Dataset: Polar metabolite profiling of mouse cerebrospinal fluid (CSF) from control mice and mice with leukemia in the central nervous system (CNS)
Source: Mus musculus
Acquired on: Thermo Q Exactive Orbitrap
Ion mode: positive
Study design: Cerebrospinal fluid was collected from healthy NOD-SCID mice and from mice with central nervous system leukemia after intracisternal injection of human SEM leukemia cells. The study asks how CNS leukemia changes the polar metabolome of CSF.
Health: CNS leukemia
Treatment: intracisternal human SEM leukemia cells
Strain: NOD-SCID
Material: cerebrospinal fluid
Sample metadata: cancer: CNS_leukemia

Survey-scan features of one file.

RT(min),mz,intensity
2.09,191.043,1.7e6
2.09,130.077,8.7e5
2.11,251.111,2.5e6
2.11,226.179,2.0e6
2.11,213.098,1.5e6
2.14,193.143,2.3e6
2.14,221.169,2.0e6
2.14,153.070,1.9e6
2.14,514.241,1.8e6
2.14,167.007,1.8e6
2.14,154.077,1.2e6
2.14,248.083,9.9e5
2.17,305.104,2.0e6
2.17,349.182,1.3e6
2.17,160.042,1.0e6
2.17,721.207,9.5e5
2.17,486.211,9.0e5
2.19,192.159,2.7e6
2.19,256.175,2.6e6
2.19,339.110,2.3e6
2.19,572.258,2.0e6
2.19,239.995,1.9e6
2.19,638.286,1.5e6
2.19,449.347,1.1e6
2.19,204.138,8.4e5
2.22,225.081,2.2e6
2.22,129.070,1.7e6
2.22,169.072,1.5e6
2.22,153.028,1.1e6
2.22,138.994,9.6e5
2.22,199.083,8.4e5
2.25,388.072,2.0e6
2.25,208.069,1.9e6
2.25,516.007,1.6e6
2.25,224.172,1.3e6
2.25,227.078,9.6e5
2.25,138.010,6.7e5
2.25,164.082,6.6e5
2.27,151.086,2.5e6
2.27,222.031,2.0e6
2.27,268.110,1.6e6
2.27,251.084,1.4e6
2.30,352.141,1.5e6
2.30,196.126,1.3e6
2.30,272.185,1.0e6
2.30,219.095,6.1e5
2.30,635.314,5.8e5
2.30,379.123,5.6e5
2.30,181.079,5.4e5
2.33,595.243,1.5e6
2.33,212.149,1.1e6
2.33,543.071,5.3e5
2.35,627.247,8.6e5
2.35,342.110,7.7e5
2.35,197.128,6.4e5
2.35,323.114,6.2e5
2.38,221.119,2.2e6
2.38,240.114,1.3e6
2.38,225.048,1.1e6
2.38,181.097,1.1e6
2.38,221.021,9.9e5
2.38,221.197,9.9e5
2.38,242.093,6.8e5
2.38,270.088,4.6e5
2.38,296.134,4.2e5
2.41,283.029,1.8e6
2.41,341.107,6.8e5
2.41,589.187,5.9e5
2.41,239.979,4.6e5
2.41,266.106,4.4e5
2.43,139.086,2.5e6
2.43,226.098,2.1e6
2.43,249.086,1.6e6
2.43,441.213,1.3e6
2.43,395.174,1.2e6
2.43,169.085,1.2e6
2.43,679.271,1.2e6
2.43,142.078,7.9e5
2.43,201.098,7.7e5
2.43,228.096,7.1e5
2.43,241.076,6.8e5
2.43,141.070,6.3e5
2.43,211.045,6.2e5
2.43,194.084,3.5e5
2.46,167.073,2.5e6
2.46,397.135,1.1e6
2.46,167.091,9.6e5
2.46,206.092,7.1e5
2.46,233.092,6.7e5
2.46,345.162,6.1e5
2.46,414.138,6.1e5
2.46,199.096,5.8e5
2.46,117.070,4.9e5
2.46,518.004,4.5e5
2.46,194.117,4.5e5
2.46,138.079,4.3e5
2.46,472.195,4.3e5
2.46,173.128,4.2e5
2.46,339.081,4.1e5
2.46,469.180,4.0e5
2.49,168.078,2.5e6
2.49,120.068,2.3e6
2.49,271.055,9.2e5
2.49,395.063,8.0e5
2.49,167.023,7.8e5
2.49,412.129,7.7e5
2.49,445.114,5.8e5
2.49,123.091,4.1e5
2.49,167.096,3.8e5
2.51,228.086,2.5e6
2.51,214.107,2.0e6
2.51,340.144,1.8e6
2.51,241.071,8.4e5
2.51,124.076,8.3e5
2.51,169.133,6.5e5
2.51,220.108,5.4e5
2.51,280.092,2.9e5
2.54,238.111,1.4e6
2.54,157.072,1.3e6
2.54,193.078,8.5e5
2.54,181.026,6.2e5
2.54,167.138,5.6e5
2.54,216.123,5.5e5
2.54,328.131,4.6e5
2.54,399.131,2.8e5
2.57,135.055,5.9e5
2.57,196.080,4.9e5
2.57,380.224,3.6e5
2.57,272.104,2.8e5
2.59,167.075,2.3e6
2.59,114.066,7.2e5
2.59,106.065,6.5e5
2.59,150.055,5.1e5
2.59,253.191,4.2e5
2.59,125.107,4.2e5
2.59,85.040,4.2e5
2.59,270.116,4.1e5
2.59,235.071,2.9e5
2.62,138.091,2.4e6
2.62,157.072,1.5e6
2.62,155.118,1.1e6
2.62,148.087,9.8e5
2.62,399.170,5.2e5
2.62,175.086,4.9e5
2.62,325.156,3.2e5
2.65,172.133,1.7e6
2.65,305.156,1.0e6
2.65,294.213,5.3e5
2.65,242.085,4.4e5
2.65,351.165,3.2e5
2.65,316.175,3.1e5
2.65,488.299,2.9e5
2.65,254.065,2.7e5
2.65,461.271,2.4e5
2.67,127.050,1.4e6
2.67,187.082,1.1e6
2.67,219.109,1.0e6
2.67,227.055,9.3e5
2.67,253.100,7.5e5
2.67,183.113,6.9e5
2.67,197.128,3.5e5
2.67,437.046,2.8e5
2.67,156.102,2.2e5
2.70,165.048,1.3e6
2.70,116.016,1.3e6
2.70,273.130,1.0e6
2.70,295.092,9.5e5
2.70,130.086,8.8e5
2.70,189.098,8.5e5
2.70,350.214,8.1e5
2.70,322.102,7.4e5
2.70,89.060,7.1e5
2.70,127.039,6.3e5
2.70,308.069,6.2e5
2.70,269.132,4.5e5
2.70,222.039,4.4e5
2.70,256.073,4.1e5
2.70,151.050,3.9e5
2.70,272.112,3.7e5
2.70,289.129,3.2e5
2.70,174.112,3.1e5
2.70,432.039,3.1e5
2.70,159.121,3.0e5
2.70,277.081,2.9e5
2.70,320.123,2.8e5
2.70,284.095,2.7e5
2.70,308.123,2.3e5
2.73,110.060,8.0e5
2.73,238.082,5.6e5
2.73,314.115,4.0e5
2.73,161.071,3.6e5
2.75,170.045,7.7e5
2.75,218.102,5.9e5
2.75,213.123,5.6e5
2.75,313.136,3.8e5
2.75,291.097,3.1e5
2.78,196.154,5.9e5
2.78,232.108,4.8e5
2.78,234.206,4.1e5
2.78,255.049,3.8e5
